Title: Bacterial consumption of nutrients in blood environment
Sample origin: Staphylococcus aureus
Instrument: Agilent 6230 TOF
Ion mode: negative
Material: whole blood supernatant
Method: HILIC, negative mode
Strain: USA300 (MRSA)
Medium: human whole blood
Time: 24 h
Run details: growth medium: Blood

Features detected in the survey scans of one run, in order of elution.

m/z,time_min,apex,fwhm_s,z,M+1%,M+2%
282.980,3.86,2.4e4,20,-,-,-
321.913,3.86,2.3e4,45,-,-,-
277.905,3.86,1.2e4,37,-,-,-
193.938,3.86,9.0e3,76,-,-,-
356.893,3.87,1.5e4,23,-,-,-
275.926,3.87,1.4e4,14,-,-,-
260.911,3.87,1.0e4,78,-,-,-
338.899,3.87,8.7e3,17,-,-,-
302.922,3.87,8.4e3,53,-,-,-
351.057,3.87,6.4e3,20,-,-,-
285.937,3.89,7.5e3,15,-,-,-
172.048,3.89,6.5e3,24,-,-,-
293.908,3.91,2.9e4,28,-,-,-
198.927,3.91,2.2e4,61,-,-,-
94.924,3.91,1.1e4,89,-,-,-
338.903,3.91,9.5e3,20,-,-,-
381.897,3.91,6.3e3,23,-,-,-
259.040,3.91,6.1e3,5,-,-,-
633.325,3.92,1.2e4,38,1,50,-
285.933,3.92,9.7e3,33,-,-,-
405.229,3.92,6.0e3,7,-,-,-
291.918,3.94,1.6e4,21,-,-,-
850.558,3.96,3.1e4,18,1,56,-
178.942,3.96,3.1e4,88,-,-,-
288.938,3.96,2.1e4,19,-,-,-
164.956,3.96,1.7e4,103,-,-,-
840.531,3.96,1.6e4,16,1,64,-
236.919,3.96,1.5e4,17,-,-,-
355.911,3.96,1.2e4,16,-,-,-
318.916,3.96,1.1e4,32,-,-,-
902.527,3.96,1.1e4,19,1,54,-
147.972,3.96,8.2e3,61,-,-,-
256.924,3.97,2.9e4,29,-,-,-
258.915,3.97,2.6e4,74,-,-,-
218.959,3.97,9.1e3,11,-,-,-
201.051,3.97,6.7e3,14,-,-,-
225.055,3.97,6.7e3,7,-,-,-
920.557,3.97,6.5e3,23,-,-,-
223.950,3.99,2.3e4,78,-,-,-
275.933,3.99,1.8e4,11,-,-,-
918.545,3.99,7.4e3,20,1,68,-
370.901,4.01,3.2e4,24,-,-,-
842.541,4.01,1.5e4,21,-,-,-
252.018,4.01,9.7e3,22,-,-,-
235.089,4.01,6.6e3,21,-,-,-
172.048,4.01,6.5e3,36,-,-,-
282.987,4.02,2.5e4,19,-,-,-
852.571,4.02,2.0e4,25,-,-,-
291.925,4.02,1.6e4,10,-,-,-
220.953,4.02,1.4e4,9,-,-,-
305.057,4.02,1.2e4,15,-,-,-
221.903,4.02,1.0e4,35,-,-,-
296.973,4.02,6.8e3,5,-,-,-
119.946,4.04,3.1e4,66,-,-,-
158.989,4.04,2.2e4,150,-,-,-
244.012,4.04,1.5e4,24,-,-,-
814.515,4.04,8.1e3,16,1,50,-
400.906,4.04,8.0e3,64,-,-,-
439.234,4.04,7.1e3,8,-,-,-
202.097,4.04,6.7e3,17,-,-,-
336.919,4.06,2.6e4,11,-,-,-
195.935,4.06,1.5e4,38,-,-,-
824.544,4.06,1.3e4,16,1,56,-
246.007,4.06,1.2e4,24,-,-,-
1021.586,4.06,1.2e4,13,-,-,-
121.943,4.06,1.2e4,63,-,-,-
390.872,4.06,7.5e3,51,-,-,-
277.069,4.06,7.4e3,10,-,-,-
904.545,4.06,6.9e3,20,-,-,-
209.939,4.06,6.5e3,6,-,-,-
162.838,4.07,2.2e4,60,-,-,-
89.024,4.07,1.7e4,67,-,-,-
255.034,4.07,8.4e3,9,-,-,-
245.030,4.07,7.2e3,11,-,-,-
288.061,4.07,6.5e3,10,-,-,-
489.128,4.07,6.4e3,44,-,-,-
203.967,4.07,6.3e3,11,-,-,-
135.025,4.09,1.1e4,9,-,-,-
853.575,4.09,1.0e4,24,-,-,-
162.963,4.09,7.9e3,25,-,-,-
230.009,4.09,7.8e3,19,-,-,-
874.489,4.09,7.4e3,19,1,65,-
266.981,4.09,5.9e3,13,-,-,-
240.098,4.11,1.4e4,86,-,-,-
1022.478,4.11,1.0e4,17,-,-,-
164.835,4.11,8.4e3,51,-,-,-
267.117,4.11,7.7e3,6,-,-,-
549.164,4.11,6.6e3,14,-,-,-
401.131,4.11,6.0e3,16,-,-,-
878.532,4.12,2.5e4,17,1,48,-
275.938,4.12,1.9e4,9,-,-,-
348.168,4.12,1.8e4,31,-,-,-
391.102,4.12,1.4e4,16,-,-,-
843.546,4.12,1.3e4,22,1,67,-
539.137,4.12,1.2e4,15,-,-,-
962.528,4.12,9.2e3,18,1,75,-
137.002,4.12,8.0e3,10,-,-,-
189.007,4.12,7.3e3,13,-,-,-
393.100,4.12,6.4e3,11,-,-,-
418.119,4.12,6.3e3,13,-,-,-
260.022,4.12,6.0e3,14,-,-,-
894.546,4.14,2.7e4,17,1,53,-
258.024,4.14,1.2e4,11,-,-,-
111.867,4.14,1.2e4,31,-,-,-
252.015,4.14,1.1e4,15,-,-,-
285.044,4.14,1.0e4,13,-,-,-
148.968,4.14,9.9e3,50,-,-,-
946.516,4.14,7.8e3,20,1,51,-
353.914,4.14,7.1e3,13,-,-,-
207.008,4.14,6.4e3,18,-,-,-
280.105,4.14,5.9e3,15,-,-,-
884.517,4.16,1.5e4,18,1,64,-
356.897,4.16,1.4e4,13,-,-,-
1037.987,4.16,9.7e3,32,-,-,-
952.504,4.16,8.0e3,28,1,60,-
876.500,4.16,7.9e3,20,-,-,-
296.976,4.16,7.4e3,18,-,-,-
503.147,4.16,6.0e3,53,-,-,-
222.049,4.17,2.9e4,40,-,-,-
818.537,4.17,2.8e4,21,-,-,-
256.929,4.17,2.8e4,13,-,-,-
160.841,4.17,2.4e4,63,-,-,-
176.040,4.17,1.2e4,56,-,-,-
936.491,4.17,9.0e3,20,-,-,-
187.008,4.17,8.9e3,24,-,-,-
216.025,4.17,8.8e3,43,-,-,-
279.078,4.17,8.7e3,19,-,-,-
375.186,4.17,7.7e3,9,-,-,-
101.967,4.17,6.4e3,61,-,-,-
800.543,4.19,1.1e4,20,1,61,-
104.954,4.19,9.8e3,85,-,-,-
1022.491,4.19,9.7e3,7,-,-,-
366.156,4.19,6.0e3,24,-,-,-
896.559,4.21,1.2e4,23,1,50,-
264.940,4.21,1.2e4,15,-,-,-
880.548,4.21,8.7e3,27,-,-,-
1023.482,4.21,6.7e3,25,-,-,-
954.511,4.22,6.2e3,23,-,-,-
328.185,4.24,1.6e4,11,-,-,-
819.543,4.24,1.5e4,29,-,-,-
278.114,4.24,1.4e4,41,-,-,-
364.162,4.24,1.3e4,26,-,-,-
138.017,4.24,1.0e4,165,-,-,-
886.525,4.24,9.1e3,28,-,-,-
471.136,4.24,6.6e3,28,-,-,-
829.577,4.26,1.9e4,23,1,44,-
132.012,4.26,1.0e4,8,-,-,-
99.971,4.26,9.2e3,67,-,-,-
350.162,4.26,7.9e3,26,-,-,-
553.149,4.26,7.7e3,10,-,-,-
127.987,4.26,5.9e3,53,-,-,-
102.957,4.27,2.9e4,86,-,-,-
230.002,4.27,1.4e4,17,-,-,-
224.045,4.27,1.1e4,52,-,-,-
238.923,4.29,1.9e4,16,-,-,-
217.024,4.29,1.1e4,15,-,-,-
159.064,4.31,9.9e3,53,-,-,-
232.940,4.31,8.5e3,26,-,-,-
302.068,4.31,8.3e3,16,-,-,-
887.532,4.31,6.7e3,28,-,-,-
358.196,4.32,1.5e4,8,-,-,-
458.991,4.32,7.6e3,9,-,-,-
189.004,4.32,7.2e3,11,-,-,-
1023.501,4.32,6.4e3,14,-,-,-
480.974,4.32,6.0e3,7,-,-,-
361.001,4.34,2.2e4,8,-,-,-
309.060,4.34,8.7e3,8,-,-,-
331.959,4.34,6.6e3,31,-,-,-
437.009,4.34,6.4e3,8,-,-,-
256.934,4.36,2.4e4,23,-,-,-
190.069,4.36,1.5e4,14,-,-,-
236.016,4.36,9.4e3,6,-,-,-
243.034,4.36,8.3e3,15,-,-,-
1094.474,4.37,1.7e4,9,1,52,26
860.517,4.37,1.3e4,23,1,54,57
295.904,4.37,8.9e3,15,-,-,-
928.506,4.37,7.8e3,23,1,60,53
351.056,4.37,7.3e3,10,-,-,-
1138.440,4.37,7.1e3,11,1,57,-
1116.457,4.39,1.1e4,11,1,60,-
820.548,4.39,9.3e3,30,-,-,-
268.907,4.39,6.1e3,41,-,-,-
870.546,4.41,3.0e4,23,1,52,-
238.927,4.41,1.7e4,17,-,-,-
854.558,4.41,1.6e4,24,1,51,-
938.531,4.41,1.2e4,19,1,57,29
922.534,4.41,7.5e3,16,-,-,-
257.046,4.41,7.3e3,44,-,-,-
267.115,4.41,6.5e3,13,-,-,-
302.924,4.41,6.4e3,7,-,-,-
143.981,4.42,3.0e4,87,-,-,-
160.959,4.42,1.5e4,42,-,-,-
356.903,4.42,1.5e4,13,-,-,-
176.042,4.42,1.1e4,10,-,-,-
338.913,4.42,1.1e4,24,-,-,-
329.961,4.42,9.5e3,32,-,-,-
243.032,4.42,8.9e3,14,-,-,-
362.959,4.42,6.2e3,16,-,-,-
342.995,4.42,6.1e3,8,-,-,-
912.503,4.42,6.0e3,16,-,-,-
